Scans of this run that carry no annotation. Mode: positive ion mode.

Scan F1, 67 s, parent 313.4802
103.1049 : 27 | 109.0882 : 32 | 123.1254 : 100 | 137.0848 : 32 | 145.0629 : 28 | 220.8840 : 31 | 239.1998 : 58 | 257.1459 : 54 | 294.2704 : 31 | 296.9957 : 28

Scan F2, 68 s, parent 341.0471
109.1487 : 47 | 247.1893 : 68 | 281.0058 : 93 | 294.1076 : 49 | 312.2347 : 59 | 312.7949 : 43 | 321.0908 : 36 | 322.0604 : 100 | 322.9749 : 80 | 324.9967 : 51

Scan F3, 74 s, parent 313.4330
109.0981 : 100 | 123.0538 : 45 | 253.8642 : 39 | 266.0051 : 42 | 267.1866 : 42 | 277.2536 : 42 | 278.1080 : 42 | 293.9651 : 47 | 294.2072 : 56 | 295.2351 : 94

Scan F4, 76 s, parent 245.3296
119.9961 : 100 | 120.1498 : 36 | 187.0748 : 20 | 198.9554 : 19 | 201.0123 : 16 | 203.8023 : 25 | 207.9906 : 16 | 217.0793 : 77 | 225.1010 : 25 | 225.9508 : 40

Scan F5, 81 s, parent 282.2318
121.1445 : 26 | 149.1225 : 27 | 180.0064 : 90 | 205.0414 : 33 | 245.2046 : 29 | 247.2362 : 100 | 248.1692 : 24 | 248.9792 : 38 | 263.1495 : 64 | 265.2075 : 99

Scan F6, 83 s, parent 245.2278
120.0722 : 70 | 130.9987 : 17 | 145.1155 : 16 | 184.9339 : 17 | 197.0686 : 20 | 198.9311 : 22 | 201.2406 : 16 | 215.0001 : 17 | 217.0825 : 100 | 226.0691 : 38

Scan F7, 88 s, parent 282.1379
163.1124 : 18 | 177.1010 : 23 | 180.0326 : 68 | 205.1083 : 35 | 245.1920 : 30 | 247.2065 : 100 | 249.0804 : 30 | 263.0498 : 39 | 264.1256 : 16 | 265.2009 : 95

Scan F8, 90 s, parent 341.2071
123.0628 : 44 | 135.0896 : 42 | 151.0092 : 46 | 227.0607 : 59 | 265.1631 : 100 | 279.0788 : 42 | 282.1971 : 59 | 304.2552 : 71 | 305.0598 : 45 | 325.2661 : 44

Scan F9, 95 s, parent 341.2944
121.0277 : 42 | 151.1244 : 44 | 280.9926 : 47 | 282.2696 : 100 | 304.3107 : 43 | 305.1663 : 67 | 312.0927 : 52 | 323.0401 : 71 | 323.9924 : 42 | 325.1596 : 41

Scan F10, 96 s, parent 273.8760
204.9919 : 24 | 208.1196 : 18 | 227.8875 : 62 | 229.9964 : 16 | 240.1045 : 49 | 242.0534 : 100 | 244.9926 : 31 | 254.0987 : 15 | 254.9531 : 23 | 256.0204 : 23

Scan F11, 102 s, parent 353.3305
183.8667 : 15 | 307.1008 : 99 | 308.1007 : 28 | 316.6914 : 17 | 324.2117 : 20 | 334.0833 : 100 | 335.0304 : 23 | 336.0570 : 20 | 340.2094 : 15 | 341.1586 : 15

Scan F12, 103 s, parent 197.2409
124.0308 : 53 | 132.9005 : 31 | 135.1775 : 54 | 156.8965 : 21 | 162.8344 : 33 | 169.0548 : 54 | 176.8778 : 37 | 177.1451 : 23 | 177.9246 : 70 | 179.0224 : 100

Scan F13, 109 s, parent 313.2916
109.0873 : 100 | 123.1395 : 56 | 151.1043 : 61 | 237.2151 : 87 | 239.1916 : 51 | 289.0219 : 28 | 293.1368 : 83 | 293.9147 : 49 | 294.9811 : 77 | 296.3358 : 36

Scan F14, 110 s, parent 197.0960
117.1463 : 13 | 135.0844 : 64 | 139.1383 : 11 | 144.1467 : 25 | 152.9906 : 29 | 156.8967 : 22 | 177.0191 : 100 | 178.0715 : 14 | 179.0153 : 29 | 195.1160 : 27

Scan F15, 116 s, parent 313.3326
109.0774 : 50 | 123.0491 : 75 | 146.1155 : 34 | 204.9369 : 42 | 237.1307 : 43 | 257.2874 : 100 | 269.8671 : 36 | 294.7141 : 38 | 295.1455 : 40 | 296.0850 : 54

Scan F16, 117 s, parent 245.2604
120.0131 : 96 | 154.0874 : 18 | 167.0679 : 87 | 168.1155 : 18 | 185.0645 : 39 | 215.1317 : 16 | 217.0377 : 100 | 224.9810 : 31 | 226.1210 : 26 | 229.0404 : 19

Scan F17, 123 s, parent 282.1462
135.1011 : 23 | 163.1675 : 18 | 177.0663 : 15 | 180.0407 : 77 | 205.0846 : 20 | 247.2096 : 100 | 249.0701 : 17 | 263.1394 : 47 | 264.1932 : 22 | 265.1894 : 73

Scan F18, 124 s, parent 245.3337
119.0421 : 29 | 120.0522 : 75 | 152.9281 : 33 | 173.1152 : 34 | 188.0843 : 32 | 211.9281 : 29 | 215.0615 : 87 | 217.0977 : 100 | 224.9226 : 44 | 227.0597 : 100

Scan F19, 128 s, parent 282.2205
163.1146 : 25 | 177.1129 : 21 | 180.0161 : 58 | 205.1324 : 35 | 231.0566 : 23 | 245.1941 : 33 | 247.2117 : 100 | 263.1434 : 69 | 265.1734 : 73 | 266.2542 : 23

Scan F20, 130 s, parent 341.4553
123.0956 : 37 | 176.8678 : 30 | 281.0302 : 34 | 282.2459 : 69 | 285.1166 : 39 | 296.1116 : 38 | 312.1281 : 100 | 322.0513 : 49 | 322.9990 : 35 | 324.0764 : 49

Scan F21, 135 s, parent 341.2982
201.0843 : 20 | 233.8657 : 19 | 265.1427 : 48 | 282.2738 : 100 | 284.9710 : 20 | 300.0230 : 18 | 304.3127 : 18 | 312.1797 : 73 | 322.1020 : 23 | 324.2922 : 34

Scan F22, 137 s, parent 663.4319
495.1972 : 21 | 496.2878 : 21 | 535.2767 : 5 | 551.3012 : 63 | 552.2734 : 26 | 604.0754 : 5 | 607.3567 : 100 | 608.2950 : 26 | 622.1421 : 5 | 644.1475 : 7

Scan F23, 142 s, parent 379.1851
145.1063 : 84 | 157.0773 : 98 | 171.1043 : 67 | 199.0867 : 70 | 253.1820 : 91 | 293.2022 : 100 | 295.0703 : 85 | 309.1205 : 70 | 320.0659 : 79 | 332.0574 : 83

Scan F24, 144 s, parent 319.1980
229.1045 : 26 | 230.9908 : 40 | 275.7528 : 13 | 283.1566 : 85 | 284.1294 : 16 | 299.1704 : 30 | 300.1770 : 21 | 301.0759 : 100 | 301.2756 : 12 | 302.0012 : 31

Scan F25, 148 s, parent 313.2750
109.1144 : 100 | 137.1169 : 73 | 152.1159 : 37 | 239.1727 : 71 | 251.8341 : 37 | 277.1938 : 42 | 289.9616 : 45 | 295.0845 : 78 | 295.8878 : 47 | 296.1839 : 74

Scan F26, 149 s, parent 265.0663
114.0677 : 12 | 179.0935 : 13 | 199.1424 : 11 | 203.0660 : 12 | 205.0202 : 45 | 206.0594 : 12 | 245.1491 : 33 | 246.1980 : 10 | 246.9576 : 100 | 248.0019 : 11

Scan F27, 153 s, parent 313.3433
111.0557 : 47 | 219.2037 : 100 | 229.9594 : 46 | 257.1884 : 81 | 276.0343 : 82 | 279.9795 : 79 | 286.1270 : 50 | 292.1548 : 54 | 294.1164 : 95 | 296.1966 : 46

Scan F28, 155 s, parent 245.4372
120.0812 : 100 | 161.0780 : 38 | 184.9906 : 34 | 187.0963 : 25 | 200.8031 : 20 | 216.9973 : 46 | 225.8056 : 48 | 226.9271 : 45 | 227.8780 : 47 | 228.9841 : 51

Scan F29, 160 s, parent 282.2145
163.0766 : 28 | 177.1750 : 23 | 180.0194 : 62 | 205.0976 : 39 | 245.1573 : 21 | 247.2088 : 100 | 262.0704 : 28 | 263.1538 : 69 | 264.1662 : 40 | 265.2429 : 75

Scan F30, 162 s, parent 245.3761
120.0523 : 79 | 199.0898 : 19 | 203.1137 : 63 | 207.1578 : 21 | 214.9953 : 75 | 215.1373 : 35 | 217.0909 : 100 | 225.8104 : 18 | 227.0448 : 84 | 227.8661 : 25

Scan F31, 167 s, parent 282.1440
149.1200 : 27 | 177.1472 : 26 | 180.0036 : 75 | 199.1216 : 27 | 205.1291 : 22 | 247.2009 : 100 | 248.1301 : 31 | 248.9173 : 23 | 263.1380 : 70 | 265.1902 : 63

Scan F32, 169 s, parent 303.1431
149.0853 : 10 | 183.1792 : 10 | 187.0444 : 14 | 229.8969 : 11 | 256.9743 : 14 | 272.0448 : 23 | 280.7232 : 100 | 283.0844 : 88 | 284.0610 : 13 | 285.1492 : 32

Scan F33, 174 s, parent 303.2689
149.0322 : 30 | 156.9682 : 18 | 213.1154 : 18 | 272.0459 : 34 | 276.0848 : 16 | 280.7667 : 49 | 283.0781 : 100 | 284.0849 : 65 | 285.2195 : 40 | 286.0391 : 23

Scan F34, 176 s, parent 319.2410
216.8833 : 28 | 218.9659 : 32 | 243.2106 : 21 | 266.9845 : 30 | 281.9904 : 24 | 283.0092 : 51 | 290.0100 : 30 | 299.2939 : 31 | 300.0571 : 21 | 301.0435 : 100

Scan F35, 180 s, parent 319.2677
219.0660 : 26 | 230.9184 : 19 | 281.8529 : 30 | 283.0998 : 87 | 299.2895 : 21 | 299.9936 : 27 | 301.1003 : 100 | 301.9091 : 28 | 302.1825 : 23 | 305.7751 : 19

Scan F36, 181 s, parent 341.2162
278.7101 : 44 | 285.3290 : 42 | 294.7964 : 57 | 296.0128 : 39 | 307.9794 : 40 | 312.1107 : 91 | 319.1792 : 30 | 322.2419 : 100 | 323.0995 : 30 | 323.9465 : 36

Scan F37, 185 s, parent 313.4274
109.1047 : 83 | 123.1420 : 48 | 145.0826 : 63 | 177.0300 : 53 | 187.9927 : 73 | 253.7691 : 47 | 275.9907 : 53 | 294.1762 : 77 | 295.9789 : 100 | 297.2149 : 84

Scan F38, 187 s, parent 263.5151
197.0779 : 24 | 198.0025 : 12 | 199.0201 : 12 | 215.0890 : 13 | 217.0694 : 21 | 227.0663 : 31 | 235.0614 : 15 | 245.0257 : 100 | 245.1407 : 13 | 245.9621 : 14

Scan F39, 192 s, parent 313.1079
109.1368 : 44 | 145.0979 : 84 | 177.0703 : 53 | 187.9340 : 50 | 237.1194 : 48 | 239.0305 : 62 | 292.9549 : 60 | 293.9288 : 60 | 296.0406 : 100 | 310.9564 : 44

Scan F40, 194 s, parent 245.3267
120.0870 : 67 | 121.1315 : 24 | 197.1827 : 29 | 198.9682 : 42 | 199.1350 : 24 | 215.1636 : 31 | 217.0121 : 57 | 225.0041 : 29 | 226.1480 : 48 | 227.1090 : 100

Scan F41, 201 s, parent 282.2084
199.0756 : 48 | 215.0319 : 21 | 227.0673 : 28 | 233.0926 : 9 | 245.0712 : 100 | 246.0482 : 8 | 247.2115 : 12 | 251.0969 : 13 | 263.0579 : 67 | 265.1689 : 13

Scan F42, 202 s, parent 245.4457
161.0295 : 8 | 171.0799 : 13 | 175.0905 : 14 | 181.0722 : 4 | 189.0668 : 9 | 199.0557 : 54 | 215.0842 : 13 | 217.0862 : 30 | 227.0395 : 100 | 228.0436 : 4

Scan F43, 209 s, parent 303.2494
128.9596 : 9 | 174.1154 : 6 | 176.0218 : 8 | 255.0828 : 8 | 256.8694 : 9 | 258.0721 : 10 | 272.0482 : 100 | 273.0226 : 19 | 284.1781 : 8 | 285.1017 : 27

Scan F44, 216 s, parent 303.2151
185.9283 : 8 | 186.9618 : 6 | 230.0567 : 9 | 256.9384 : 18 | 267.1810 : 6 | 272.0294 : 100 | 273.0232 : 12 | 283.0590 : 57 | 285.0745 : 42 | 286.1397 : 6

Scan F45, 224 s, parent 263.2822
171.0796 : 11 | 180.0103 : 11 | 199.0801 : 100 | 217.0389 : 18 | 227.0940 : 14 | 233.0687 : 11 | 234.9617 : 11 | 243.1047 : 11 | 245.0811 : 82 | 246.0204 : 8

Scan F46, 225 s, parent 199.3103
136.9961 : 32 | 155.1365 : 27 | 158.9409 : 17 | 163.0947 : 30 | 170.0530 : 18 | 178.9698 : 45 | 179.2154 : 21 | 180.0222 : 21 | 181.0928 : 100 | 182.0844 : 40

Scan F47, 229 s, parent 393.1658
216.0284 : 31 | 217.0465 : 5 | 268.0895 : 4 | 300.0644 : 100 | 301.0269 : 16 | 333.0597 : 11 | 343.0400 : 9 | 361.0823 : 31 | 375.0818 : 38 | 376.0825 : 5

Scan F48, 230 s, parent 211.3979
111.1529 : 28 | 133.0320 : 41 | 145.0572 : 50 | 161.9913 : 29 | 163.1564 : 69 | 181.0609 : 55 | 183.0999 : 55 | 190.8507 : 57 | 192.0526 : 36 | 193.0254 : 100

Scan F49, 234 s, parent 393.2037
149.0082 : 34 | 215.9981 : 20 | 268.1328 : 30 | 279.0336 : 16 | 300.0327 : 100 | 301.0240 : 14 | 361.1351 : 28 | 374.2502 : 21 | 375.1388 : 42 | 376.0752 : 21

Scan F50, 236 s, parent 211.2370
109.1036 : 18 | 109.9278 : 18 | 149.9593 : 10 | 151.0799 : 50 | 167.0521 : 14 | 168.1819 : 17 | 183.1217 : 83 | 191.1484 : 100 | 192.9966 : 23 | 194.1469 : 12

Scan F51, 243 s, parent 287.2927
173.0531 : 13 | 186.8654 : 7 | 195.1138 : 3 | 202.0846 : 5 | 227.1156 : 8 | 230.9597 : 5 | 259.0946 : 100 | 265.3033 : 8 | 271.8340 : 6 | 282.3031 : 20

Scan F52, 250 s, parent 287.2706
226.0542 : 19 | 227.2154 : 26 | 245.0480 : 25 | 259.0760 : 100 | 260.1008 : 37 | 267.1423 : 34 | 268.0253 : 29 | 268.2470 : 21 | 269.1222 : 25 | 270.1093 : 19

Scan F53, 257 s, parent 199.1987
106.9906 : 23 | 119.1296 : 46 | 149.1472 : 22 | 154.1575 : 31 | 158.9295 : 33 | 167.0751 : 28 | 171.0948 : 71 | 178.9524 : 60 | 179.1265 : 32 | 181.1985 : 100

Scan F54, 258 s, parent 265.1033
199.0808 : 100 | 200.1132 : 4 | 211.0423 : 6 | 229.0631 : 15 | 247.0662 : 27

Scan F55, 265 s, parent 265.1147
171.0320 : 3 | 199.0642 : 100 | 200.1017 : 6 | 211.0816 : 5 | 217.0972 : 3 | 229.0340 : 23 | 246.0648 : 4 | 247.1170 : 39

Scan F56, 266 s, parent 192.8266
135.1075 : 100 | 135.9269 : 22 | 146.0529 : 60 | 150.8340 : 29 | 163.0844 : 34 | 163.9900 : 25 | 173.1002 : 24 | 174.0219 : 65 | 183.8970 : 55 | 186.0212 : 37

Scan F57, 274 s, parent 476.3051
271.0801 : 6 | 415.1104 : 9 | 416.1728 : 8 | 439.0612 : 8 | 441.1181 : 7 | 445.0178 : 7 | 457.1252 : 23 | 458.1905 : 15 | 459.2023 : 100 | 460.1861 : 26

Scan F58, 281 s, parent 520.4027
459.0543 : 19 | 460.1687 : 14 | 481.0586 : 6 | 483.0421 : 11 | 485.0465 : 9 | 492.1038 : 6 | 501.1212 : 14 | 502.1342 : 23 | 503.2141 : 100 | 504.2393 : 25

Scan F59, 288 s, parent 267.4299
151.1787 : 9 | 195.1155 : 10 | 199.0563 : 17 | 200.0457 : 16 | 239.9619 : 29 | 242.9272 : 11 | 247.1237 : 27 | 248.1719 : 18 | 249.0927 : 100 | 250.0637 : 25

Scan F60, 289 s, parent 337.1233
109.0800 : 93 | 151.0584 : 100 | 169.0855 : 99 | 170.2008 : 14 | 197.0185 : 16 | 235.9746 : 16 | 316.9901 : 49 | 318.0288 : 27 | 318.9920 : 44 | 320.0319 : 21

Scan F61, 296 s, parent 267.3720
167.0707 : 28 | 199.0508 : 100 | 200.1190 : 24 | 209.1553 : 18 | 229.0461 : 10 | 231.0607 : 22 | 247.1184 : 67 | 248.1280 : 15 | 249.0499 : 79 | 255.0278 : 11

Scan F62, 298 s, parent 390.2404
255.0515 : 16 | 327.0435 : 14 | 329.9782 : 35 | 345.1402 : 24 | 347.0524 : 74 | 362.0890 : 100 | 363.1294 : 43 | 371.1047 : 86 | 372.1149 : 66 | 373.1586 : 40

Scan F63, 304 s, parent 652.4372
401.0259 : 23 | 587.9947 : 19 | 588.9172 : 28 | 615.1121 : 40 | 616.0579 : 25 | 617.1700 : 22 | 618.0571 : 25 | 633.1322 : 20 | 635.2424 : 100 | 636.2457 : 38

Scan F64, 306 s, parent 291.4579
123.1184 : 12 | 176.9391 : 100 | 179.0165 : 38 | 192.9367 : 15 | 249.0655 : 9 | 264.1985 : 11 | 270.9961 : 13 | 272.0497 : 20 | 273.0720 : 64 | 273.9022 : 9

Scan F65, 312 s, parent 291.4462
176.9312 : 100 | 178.9774 : 91 | 194.8910 : 15 | 211.0324 : 19 | 231.0755 : 16 | 263.0670 : 14 | 272.1371 : 35 | 272.9679 : 49 | 273.1176 : 23 | 274.0111 : 13

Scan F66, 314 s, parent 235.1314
145.0764 : 59 | 147.0510 : 74 | 159.0484 : 62 | 161.1870 : 57 | 163.0813 : 93 | 174.9869 : 49 | 177.1173 : 48 | 189.0773 : 53 | 205.0683 : 46 | 215.0274 : 100

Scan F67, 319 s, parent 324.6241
189.9824 : 6 | 215.0460 : 37 | 216.0388 : 8 | 227.0193 : 8 | 245.1275 : 25 | 274.9626 : 6 | 276.9366 : 7 | 304.9464 : 100 | 305.9851 : 19 | 306.9225 : 39

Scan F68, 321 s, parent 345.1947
187.1321 : 31 | 197.0923 : 27 | 249.0006 : 36 | 281.1047 : 31 | 287.0931 : 38 | 299.0170 : 38 | 307.0718 : 31 | 325.1140 : 51 | 327.1263 : 100 | 328.0055 : 31

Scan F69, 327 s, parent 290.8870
176.9514 : 100 | 179.0153 : 49 | 213.1259 : 10 | 241.0379 : 30 | 245.0047 : 17 | 259.0338 : 10 | 261.1473 : 17 | 271.1186 : 53 | 272.0901 : 14 | 273.0543 : 14

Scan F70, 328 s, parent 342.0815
144.9865 : 90 | 161.9925 : 79 | 198.0133 : 31 | 307.0725 : 33 | 310.0131 : 59 | 311.0166 : 45 | 312.0237 : 32 | 322.1362 : 64 | 322.9998 : 100 | 324.0214 : 50

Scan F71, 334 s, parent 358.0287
331.9503 : 4 | 337.9437 : 7 | 339.0029 : 5 | 339.9309 : 100 | 340.9801 : 18

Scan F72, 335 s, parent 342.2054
297.1516 : 10 | 306.0920 : 12 | 307.1555 : 20 | 312.1696 : 15 | 313.1656 : 12 | 322.1869 : 40 | 323.0882 : 100 | 324.1096 : 25 | 325.0137 : 39 | 339.9896 : 34

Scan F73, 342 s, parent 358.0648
213.0543 : 32 | 254.1468 : 17 | 270.1445 : 22 | 311.1009 : 17 | 321.0076 : 26 | 330.0817 : 32 | 338.1234 : 78 | 339.1211 : 48 | 340.0552 : 100 | 341.0621 : 30

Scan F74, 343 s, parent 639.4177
555.3080 : 6 | 556.2526 : 4 | 567.1827 : 4 | 585.2675 : 4 | 603.2267 : 14 | 604.2236 : 8 | 620.2222 : 4 | 621.2172 : 100 | 622.2227 : 40 | 623.2327 : 7

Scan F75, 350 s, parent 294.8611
101.0723 : 100 | 102.1014 : 7 | 159.0651 : 9 | 217.0655 : 9 | 238.1782 : 7 | 249.1243 : 5 | 257.1237 : 16 | 275.0428 : 22 | 276.0124 : 7 | 277.2017 : 11

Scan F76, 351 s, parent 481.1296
420.1466 : 5 | 428.2267 : 16 | 429.2103 : 6 | 443.2063 : 7 | 444.1899 : 14 | 446.1742 : 100 | 447.2119 : 31 | 462.1820 : 15 | 463.1541 : 53 | 464.1940 : 15

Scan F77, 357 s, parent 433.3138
179.0044 : 6 | 277.1060 : 100 | 278.1647 : 17 | 279.2037 : 4 | 395.1984 : 4 | 395.9851 : 4 | 413.1615 : 7 | 414.1202 : 4 | 415.1566 : 13

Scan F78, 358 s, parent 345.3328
152.9906 : 7 | 178.9835 : 12 | 285.0279 : 100 | 286.0563 : 16 | 303.1154 : 6 | 309.0707 : 7 | 310.1338 : 13 | 326.1351 : 15 | 327.2249 : 12 | 328.1005 : 7

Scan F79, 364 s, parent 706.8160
380.3064 : 7 | 398.3335 : 32 | 399.3583 : 10 | 560.3325 : 100 | 561.3416 : 39 | 562.3686 : 8

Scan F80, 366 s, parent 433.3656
277.1138 : 88 | 278.1682 : 26 | 279.2233 : 17 | 397.0143 : 16 | 403.1838 : 18 | 413.9483 : 16 | 414.1812 : 31 | 415.2147 : 100 | 416.1879 : 23 | 417.1684 : 27

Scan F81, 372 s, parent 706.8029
380.2852 : 9 | 398.2999 : 24 | 399.3093 : 8 | 443.1363 : 5 | 560.3319 : 100 | 561.3096 : 33 | 562.3126 : 6 | 665.1160 : 3

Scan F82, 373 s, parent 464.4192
254.1481 : 7 | 281.1244 : 11 | 282.1481 : 7 | 400.3033 : 16 | 410.1695 : 19 | 428.2299 : 49 | 429.1620 : 23 | 445.1845 : 9 | 446.1996 : 100 | 447.2339 : 29

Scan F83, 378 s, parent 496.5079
414.2361 : 8 | 432.2287 : 6 | 442.2150 : 18 | 443.1802 : 8 | 460.2217 : 48 | 461.2529 : 16 | 462.1679 : 9 | 478.1908 : 100 | 479.2088 : 28 | 480.1937 : 6

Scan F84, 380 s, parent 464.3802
237.1479 : 38 | 281.1245 : 63 | 325.0922 : 43 | 341.1025 : 36 | 343.0808 : 33 | 403.1166 : 57 | 428.2169 : 48 | 444.2033 : 94 | 445.1779 : 87 | 446.2072 : 100

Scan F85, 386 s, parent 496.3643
362.2057 : 6 | 424.1638 : 9 | 442.2248 : 11 | 449.2220 : 17 | 459.2140 : 12 | 460.2047 : 53 | 461.2020 : 21 | 477.1742 : 8 | 478.2021 : 100 | 479.2120 : 39

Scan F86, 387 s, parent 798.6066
506.2527 : 19 | 556.2827 : 34 | 568.2141 : 40 | 569.2211 : 16 | 582.1753 : 21 | 586.1934 : 30 | 600.1741 : 73 | 618.1900 : 100 | 619.2111 : 24 | 780.2396 : 16

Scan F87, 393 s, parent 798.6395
550.1764 : 26 | 556.2285 : 64 | 557.3059 : 25 | 568.2393 : 35 | 582.1793 : 30 | 586.1824 : 53 | 600.1984 : 78 | 601.1870 : 30 | 618.2338 : 100 | 619.2410 : 29

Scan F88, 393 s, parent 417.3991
159.1220 : 11 | 225.1209 : 11 | 273.0977 : 12 | 335.0995 : 12 | 363.1552 : 11 | 365.2291 : 20 | 381.2126 : 62 | 382.2013 : 19 | 399.2093 : 100 | 400.2057 : 22

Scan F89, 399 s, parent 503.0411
241.0737 : 22 | 341.0946 : 97 | 342.0553 : 13 | 385.1118 : 7 | 403.0825 : 35 | 404.1719 : 8 | 443.1766 : 13 | 455.1752 : 5 | 485.1261 : 100 | 486.1895 : 18

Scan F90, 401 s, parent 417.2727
235.0375 : 13 | 255.1653 : 20 | 269.1576 : 13 | 357.0939 : 16 | 381.2134 : 62 | 387.0444 : 15 | 397.3048 : 18 | 398.1837 : 49 | 399.1829 : 100 | 400.2303 : 18

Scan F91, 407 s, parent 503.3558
241.0351 : 6 | 313.0555 : 6 | 341.1123 : 30 | 383.1282 : 10 | 403.0824 : 21 | 413.1161 : 100 | 414.1411 : 22 | 443.1228 : 16 | 485.1584 : 31 | 486.1753 : 11

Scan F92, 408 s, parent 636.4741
444.2005 : 51 | 462.2855 : 53 | 463.1906 : 26 | 570.3208 : 45 | 599.1536 : 30 | 600.1718 : 92 | 617.1674 : 50 | 618.1877 : 100 | 619.2479 : 71 | 620.1802 : 52

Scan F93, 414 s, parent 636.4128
462.2106 : 31 | 480.2610 : 15 | 582.2453 : 16 | 599.2010 : 20 | 600.2592 : 37 | 601.2429 : 36 | 617.2474 : 50 | 618.1899 : 100 | 619.1648 : 42 | 620.1887 : 23

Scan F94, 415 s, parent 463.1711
281.0959 : 11 | 282.0904 : 7 | 343.0827 : 21 | 403.1253 : 10 | 426.1858 : 10 | 428.2339 : 30 | 443.2624 : 8 | 444.1668 : 15 | 445.2719 : 8 | 446.2130 : 100

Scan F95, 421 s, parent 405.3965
201.1135 : 6 | 241.1012 : 4 | 281.1305 : 4 | 283.1738 : 5 | 288.9917 : 4 | 291.0670 : 9 | 299.0915 : 5 | 327.1340 : 11 | 345.1071 : 100 | 346.0951 : 21

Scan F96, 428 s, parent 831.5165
369.1180 : 86 | 370.1141 : 8 | 427.1651 : 100 | 428.1230 : 14 | 483.2126 : 6 | 484.1910 : 42 | 485.0919 : 6 | 502.1551 : 7 | 518.1772 : 24 | 519.2216 : 6

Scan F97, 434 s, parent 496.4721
424.2200 : 11 | 432.2416 : 17 | 442.2094 : 41 | 443.2301 : 13 | 450.2334 : 65 | 451.2328 : 27 | 460.2291 : 73 | 461.2225 : 25 | 478.2206 : 100 | 479.1649 : 30

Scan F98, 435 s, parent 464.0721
268.1045 : 13 | 360.2118 : 21 | 378.2700 : 11 | 426.2713 : 23 | 427.1887 : 9 | 428.2556 : 19 | 444.1957 : 100 | 445.1701 : 43 | 446.2364 : 80 | 447.2322 : 18

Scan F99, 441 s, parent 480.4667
378.2770 : 5 | 398.2313 : 6 | 399.2597 : 3 | 416.2248 : 7 | 426.1965 : 10 | 427.2249 : 5 | 444.2183 : 41 | 445.2458 : 19 | 462.2372 : 100 | 463.1966 : 33

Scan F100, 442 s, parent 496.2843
432.2121 : 15 | 442.2075 : 41 | 443.2204 : 11 | 450.2401 : 37 | 459.2454 : 11 | 460.2062 : 65 | 461.1727 : 18 | 477.2400 : 15 | 478.2274 : 100 | 479.1888 : 28

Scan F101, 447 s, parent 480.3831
378.1418 : 7 | 398.2347 : 6 | 401.2356 : 6 | 416.2910 : 7 | 426.2468 : 9 | 444.2162 : 49 | 445.2088 : 10 | 461.1917 : 6 | 462.2120 : 100 | 463.2024 : 28

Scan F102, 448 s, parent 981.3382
484.2395 : 3 | 500.2286 : 58 | 501.2213 : 18 | 502.1952 : 100 | 503.1610 : 4

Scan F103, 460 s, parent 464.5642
268.1042 : 6 | 281.2098 : 5 | 400.2000 : 6 | 410.2448 : 20 | 411.2333 : 8 | 428.2191 : 62 | 429.2029 : 26 | 446.2421 : 100 | 447.1989 : 26 | 448.1873 : 5

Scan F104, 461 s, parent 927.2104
292.0844 : 3 | 410.1924 : 7 | 428.2422 : 13 | 446.2473 : 23 | 463.8708 : 3 | 464.2142 : 100 | 464.8882 : 5

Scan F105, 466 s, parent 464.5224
385.2582 : 5 | 400.2271 : 5 | 410.2701 : 14 | 428.2478 : 46 | 429.2283 : 14 | 430.2620 : 6 | 445.2636 : 17 | 446.2464 : 100 | 447.1344 : 85 | 448.1473 : 19

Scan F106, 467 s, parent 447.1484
223.0445 : 14 | 265.0965 : 100 | 266.0776 : 22 | 281.1075 : 26 | 309.0811 : 14 | 325.1068 : 46 | 327.0568 : 49 | 369.1283 : 28 | 387.1360 : 39 | 428.1693 : 13

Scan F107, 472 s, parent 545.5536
283.0651 : 21 | 383.1339 : 49 | 384.1445 : 6 | 425.1375 : 8 | 455.1541 : 100 | 456.1414 : 25 | 457.0985 : 6 | 485.1451 : 12 | 527.1579 : 26 | 528.1343 : 5

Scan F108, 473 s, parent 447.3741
265.1263 : 100 | 266.1273 : 22 | 281.1188 : 17 | 325.1521 : 39 | 327.1102 : 58 | 369.1174 : 16 | 387.1161 : 27 | 428.2157 : 51 | 429.2072 : 19 | 430.2437 : 22

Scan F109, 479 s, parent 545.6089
283.0739 : 20 | 383.1161 : 47 | 384.0983 : 7 | 425.1654 : 13 | 455.1128 : 100 | 456.1559 : 30 | 457.1749 : 6 | 485.1675 : 18 | 527.1208 : 28 | 528.2021 : 11

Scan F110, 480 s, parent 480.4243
240.1083 : 23 | 401.2212 : 7 | 419.2972 : 5 | 426.2336 : 9 | 427.1909 : 6 | 444.1982 : 74 | 445.2830 : 19 | 461.2408 : 5 | 462.2254 : 100 | 463.2351 : 36

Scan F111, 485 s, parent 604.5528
444.2079 : 4 | 540.1969 : 5 | 542.2622 : 4 | 560.2339 : 4 | 568.1777 : 16 | 569.2706 : 8 | 585.2278 : 6 | 586.1859 : 100 | 587.1829 : 44 | 588.1807 : 11

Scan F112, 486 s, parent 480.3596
266.1090 : 9 | 419.2217 : 7 | 426.2309 : 13 | 444.2257 : 44 | 445.2402 : 17 | 446.2271 : 7 | 460.2179 : 10 | 462.2024 : 100 | 463.2133 : 31 | 464.2379 : 7

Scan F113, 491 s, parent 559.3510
283.1254 : 9 | 297.0767 : 42 | 298.0341 : 7 | 397.1167 : 100 | 398.1280 : 16 | 439.1824 : 6 | 469.1518 : 8 | 499.1727 : 9 | 541.1196 : 61 | 542.1236 : 21

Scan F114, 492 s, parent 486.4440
313.1174 : 16 | 364.1568 : 15 | 380.1399 : 34 | 381.2179 : 13 | 394.1573 : 27 | 395.1734 : 100 | 396.2339 : 16 | 456.2009 : 16 | 467.2130 : 16 | 468.2432 : 41

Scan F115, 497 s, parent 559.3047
297.0702 : 42 | 397.1207 : 100 | 398.1660 : 20 | 439.1921 : 21 | 449.1786 : 21 | 469.1548 : 71 | 499.1562 : 18 | 525.1595 : 22 | 540.2219 : 59 | 541.1809 : 55

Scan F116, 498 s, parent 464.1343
398.1758 : 15 | 416.2664 : 12 | 426.2234 : 41 | 427.2787 : 14 | 428.2535 : 25 | 429.2530 : 9 | 444.2340 : 100 | 445.2378 : 30 | 446.2389 : 59 | 447.2323 : 16

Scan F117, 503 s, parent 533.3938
265.1094 : 71 | 266.1176 : 23 | 309.0857 : 51 | 325.1328 : 43 | 369.1219 : 38 | 429.1144 : 49 | 447.1222 : 37 | 473.1306 : 100 | 474.1428 : 18 | 489.1728 : 21

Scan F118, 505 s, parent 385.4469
201.1710 : 15 | 213.1060 : 19 | 215.1671 : 21 | 231.1369 : 14 | 321.2352 : 21 | 337.2211 : 17 | 339.1808 : 17 | 349.1999 : 44 | 367.2303 : 100 | 368.2551 : 22

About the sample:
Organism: Fungi
MS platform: amaZon X
Preparation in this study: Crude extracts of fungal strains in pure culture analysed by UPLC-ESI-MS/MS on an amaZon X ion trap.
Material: crude extract of pure fungal culture
Setting: root endosphere isolate
Method: UPLC-ESI-MS/MS, amaZon X
Data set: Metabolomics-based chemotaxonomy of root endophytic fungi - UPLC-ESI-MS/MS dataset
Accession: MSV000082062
